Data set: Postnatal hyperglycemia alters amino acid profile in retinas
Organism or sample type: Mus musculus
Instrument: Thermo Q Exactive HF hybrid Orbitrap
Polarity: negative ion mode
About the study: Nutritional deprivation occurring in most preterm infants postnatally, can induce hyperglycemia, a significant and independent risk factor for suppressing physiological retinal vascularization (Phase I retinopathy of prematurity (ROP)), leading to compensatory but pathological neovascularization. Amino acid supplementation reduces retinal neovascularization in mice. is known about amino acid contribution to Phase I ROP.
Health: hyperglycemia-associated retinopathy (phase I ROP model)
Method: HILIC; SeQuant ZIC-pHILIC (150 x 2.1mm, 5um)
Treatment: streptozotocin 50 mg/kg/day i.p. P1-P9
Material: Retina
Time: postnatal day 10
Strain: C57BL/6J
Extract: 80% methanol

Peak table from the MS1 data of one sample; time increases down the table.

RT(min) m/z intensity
3.48 166.058 3.9e4
3.48 198.954 3.8e4
3.50 122.034 1.2e5
3.50 80.011 7.3e4
3.50 294.903 5.5e4
3.50 227.201 3.1e4
3.52 160.043 9.5e4
3.52 196.010 3.3e4
3.52 225.160 2.1e4
3.54 166.956 1.1e5
3.54 151.061 5.8e4
3.54 93.018 4.4e4
3.54 272.018 3.9e4
3.57 220.064 4.3e4
3.57 171.138 4.3e4
3.57 171.011 3.9e4
3.57 193.072 3.1e4
3.57 145.982 2.8e4
3.57 174.055 2.8e4
3.57 284.267 2.4e4
3.57 334.896 1.8e4
3.59 200.093 7.6e4
3.59 188.057 6.3e4
3.59 187.061 6.2e4
3.59 196.062 4.8e4
3.59 214.073 4.8e4
3.59 143.070 4.5e4
3.59 166.061 4.5e4
3.59 104.024 4.4e4
3.59 199.169 4.1e4
3.59 88.039 3.8e4
3.59 152.045 3.8e4
3.59 176.082 3.7e4
3.59 170.046 3.6e4
3.59 155.035 3.1e4
3.59 126.030 2.9e4
3.59 168.077 2.8e4
3.59 224.093 2.8e4
3.59 138.027 2.5e4
3.59 180.077 2.5e4
